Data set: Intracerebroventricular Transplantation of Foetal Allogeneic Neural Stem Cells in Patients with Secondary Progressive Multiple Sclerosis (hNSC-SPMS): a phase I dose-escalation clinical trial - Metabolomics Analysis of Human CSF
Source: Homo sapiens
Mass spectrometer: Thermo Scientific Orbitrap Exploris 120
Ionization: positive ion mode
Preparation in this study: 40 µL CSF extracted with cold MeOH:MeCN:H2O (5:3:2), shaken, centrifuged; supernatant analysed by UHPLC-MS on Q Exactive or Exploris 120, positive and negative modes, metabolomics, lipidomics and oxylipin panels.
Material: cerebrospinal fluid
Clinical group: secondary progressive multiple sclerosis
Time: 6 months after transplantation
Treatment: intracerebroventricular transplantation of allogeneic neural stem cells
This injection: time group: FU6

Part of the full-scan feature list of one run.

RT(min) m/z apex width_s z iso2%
1.42 123.0554 5.1e4 13 - -
1.42 183.9885 1.7e5 62 - -
1.42 107.0199 1.6e5 39 - -
1.42 299.0618 9.4e4 56 - -
1.42 267.2683 6.6e4 27 - -
1.42 91.0276 5.7e4 30 - -
1.42 170.4880 5.0e4 10 - -
1.43 155.1067 6.2e4 59 - -
1.43 113.0295 6.0e4 15 - -
1.43 128.9043 5.6e4 34 - -
1.43 87.0806 2.6e5 45 - -
1.43 101.0963 1.5e5 53 - -
1.43 119.0293 9.3e4 1 - -
1.43 227.2006 4.3e4 56 - -
1.43 135.0805 6.0e4 26 - -
1.44 120.0809 5.1e5 14 1 -
1.45 158.0029 4.0e5 50 - -
1.45 119.0294 8.9e4 2 - -
1.45 112.5192 5.0e4 4 - -
1.45 106.5202 4.7e4 9 - -
1.45 90.5071 4.3e5 2 - -
1.45 79.0179 2.0e5 48 - -
1.45 160.9725 5.5e4 27 - -
1.46 629.1957 8.5e4 64 - -
1.46 68.9935 4.6e5 8 - -
1.46 151.9497 2.3e5 59 - -
1.47 99.0108 2.0e5 45 - -
1.47 287.8889 1.9e5 32 - -
1.47 83.5359 7.2e4 14 - -
1.47 109.5242 4.3e4 6 - -
1.47 130.0080 9.3e4 41 - -
1.47 98.0160 7.6e4 4 - -
1.48 188.0004 1.0e5 41 - -
1.48 77.0011 6.7e4 12 - -
1.48 149.9528 3.8e5 59 - -
1.48 119.0294 9.7e4 2 - -
1.48 169.9603 8.2e4 44 - -
1.48 169.0859 5.8e4 4 - -
1.48 224.0670 5.1e4 22 - -
1.48 235.9598 4.8e4 7 - -
1.48 112.5196 4.8e4 4 - -
1.48 110.5417 4.7e4 19 - -
1.49 119.0857 5.7e5 63 - -
1.49 300.2614 6.4e4 58 - -
1.49 90.5071 4.8e5 2 - -
1.49 108.5177 1.2e5 59 - -
1.49 241.8839 5.3e4 42 - -
1.49 125.5356 5.2e4 38 - -
1.50 148.9770 2.1e5 44 - -
1.50 143.9589 5.9e4 3 - -
1.50 152.9508 4.9e4 33 - -
1.51 121.0649 4.0e5 59 - -
1.51 117.5302 7.5e4 2 - -
1.51 304.8915 6.9e4 31 - -
1.51 148.0185 5.7e4 44 - -
1.51 70.0125 1.4e5 44 - -
1.52 90.5071 4.4e5 2 - -
1.52 331.9155 5.6e4 30 - -
1.52 282.9105 7.3e4 44 - -
1.52 169.0858 7.3e4 2 - -
1.52 360.3190 9.4e4 59 - -
1.52 98.0162 8.2e4 6 - -
1.52 328.9155 4.6e4 29 - -
1.53 119.0295 1.1e5 3 - -
1.53 157.0859 6.7e4 14 - -
1.53 305.8995 6.1e4 26 - -
1.53 139.9633 2.1e5 57 - -
1.53 341.2687 9.6e4 62 - -
1.53 256.2352 6.5e4 55 - -
1.54 355.2844 5.1e4 63 - -
1.55 140.9618 7.5e4 33 - -
1.56 90.5071 4.5e5 2 - -
1.57 68.9935 4.2e5 28 - -
1.57 96.9610 4.6e4 46 - -
1.57 101.0118 9.2e4 4 - -
1.58 119.0294 7.7e4 3 - -
1.59 99.0443 1.1e5 59 - -
1.59 133.9747 4.8e4 52 - -
1.59 299.2581 3.3e5 81 - -
1.59 201.9909 8.3e4 61 - -
1.60 90.5071 4.1e5 7 - -
1.60 87.5056 4.6e4 5 - -
1.61 143.9590 7.4e4 15 - -
1.62 127.0391 3.6e5 22 - -
1.62 101.0600 6.1e4 3 - -
1.63 101.0199 4.7e4 3 - -
1.64 441.1887 8.6e4 32 - -
1.64 173.0808 6.4e4 43 - -
1.64 125.0711 5.2e4 24 - -
1.65 102.0916 4.5e4 12 - -
1.65 243.1955 4.5e4 65 - -
1.65 167.9634 1.3e5 53 - -
1.66 154.9669 9.8e4 59 - -
1.66 153.9485 1.6e5 55 - -
1.66 103.0392 2.2e5 54 - -
1.66 87.5056 4.9e4 4 - -
1.67 112.5198 5.1e4 3 - -
1.68 119.0295 8.3e4 6 - -
1.69 215.0162 9.4e4 6 - -
1.69 265.2526 7.7e4 54 - -
1.69 303.8838 4.5e4 36 - -
1.70 156.0421 7.7e4 12 - -
1.71 186.9562 6.0e5 43 - -
1.71 90.5071 3.9e5 2 - -
1.71 194.1176 1.4e5 2 - -
1.71 390.1115 4.3e4 2 - -
1.72 253.2162 1.7e5 83 - -
1.72 204.9668 6.7e4 36 - -
1.72 113.0295 5.0e4 9 - -
1.73 173.0799 6.8e4 3 - -
1.73 217.1046 2.8e5 2 - -
1.73 195.1227 1.6e5 2 - -
1.73 240.1806 4.7e4 3 - -
1.74 199.9879 2.0e5 48 - -
1.74 91.0277 5.0e4 20 - -
1.74 252.0727 1.9e5 1 - -
1.74 231.0839 8.2e4 1 - -
1.74 144.1020 7.2e4 4 - -
1.74 155.0703 6.4e4 6 - -
1.75 173.0806 7.0e4 2 - -
1.75 149.9559 5.5e4 14 - -
1.76 182.0753 5.1e5 1 - -
1.76 159.0258 4.3e5 1 - -
1.76 232.1543 1.7e5 2 - -
1.76 280.9968 1.4e5 2 - -
1.76 182.0691 1.0e5 1 - -
1.76 166.0862 8.5e4 5 - -
1.76 179.5390 7.9e4 1 - -
1.76 147.5179 7.3e4 1 - -
1.76 322.0232 6.0e4 1 - -
1.76 217.1046 1.7e5 1 - -
1.76 173.1285 1.1e5 1 - -
1.76 165.9829 4.8e4 6 - -
1.77 155.1179 1.9e5 2 - -
1.77 135.1017 1.4e5 2 - -
1.77 235.0264 1.2e5 2 - -
1.77 136.1122 1.0e5 2 - -
1.77 152.1281 8.0e4 3 - -
1.77 136.0407 7.5e4 1 - -
1.77 116.5243 6.2e4 4 - -
1.77 174.1125 5.4e4 2 - -
1.77 75.0998 5.3e4 11 - -
1.77 234.1319 4.5e4 4 - -
1.77 123.9645 6.2e5 4 - -
1.77 298.0969 3.8e5 1 - -
1.77 247.1289 2.4e5 1 - -
1.77 124.5327 1.6e5 2 - -
1.77 117.0912 1.3e5 2 - -
1.77 115.5275 1.0e5 2 - -
1.77 344.2149 9.6e4 67 - -
1.77 230.1863 9.0e4 1 - -
1.77 100.1123 5.1e4 5 - -
1.78 284.2068 3.5e5 1 - -
1.78 258.2176 2.1e5 1 - -
1.78 146.1175 1.8e5 1 - -
1.78 256.1755 1.7e5 1 - -
1.78 171.0628 1.6e5 1 - -
1.78 126.0915 7.9e4 1 - -
1.78 145.0352 5.8e4 9 - -
1.78 147.9774 5.4e4 3 - -
1.78 189.9798 4.4e4 7 - -
1.78 152.1070 2.5e5 1 - -
1.78 146.0600 1.3e5 1 - -
1.78 183.1128 9.8e4 1 - -
1.79 261.1445 2.8e5 1 - -
1.79 506.9625 2.4e5 1 - -
1.79 508.9608 2.0e5 1 - -
1.79 169.0971 8.5e4 2 - -
1.79 147.0309 6.6e4 5 - -
1.79 169.1223 5.7e4 3 - -
1.79 340.2846 5.1e4 5 - -
1.79 213.1234 4.5e4 2 - -
1.79 195.1128 6.5e5 1 - -
1.79 283.1752 2.4e5 1 - -
1.79 300.2017 2.2e5 2 - -
1.79 244.1544 1.9e5 1 - -
1.79 182.0691 1.1e5 1 - -
1.79 115.0755 7.8e4 5 - -
1.79 83.0605 5.5e4 3 - -
1.79 174.0292 5.1e4 5 - -
1.79 155.9907 4.9e4 7 - -
1.79 383.2042 4.4e4 4 - -
1.80 295.1289 2.9e5 1 - -
1.80 169.1335 2.7e5 1 - -
1.80 158.0964 1.7e5 2 - -
1.80 199.1805 6.8e4 34 - -
1.80 87.0918 6.0e4 14 - -
1.80 365.1935 5.9e4 19 - -
1.80 127.0755 5.8e4 24 - -
1.80 229.1367 5.6e4 2 - -
1.80 153.0910 4.5e4 14 - -
1.80 158.1175 1.9e5 2 - -
1.80 344.2279 1.8e5 2 - -
1.80 349.1833 9.5e4 1 - -
1.80 327.2014 7.5e4 1 - -
1.80 246.1700 7.1e5 1 - -
1.80 183.0991 4.8e5 1 - -
1.80 247.1441 3.1e5 1 - -
1.80 143.1067 1.8e5 1 - -
1.80 269.1260 1.5e5 1 - -
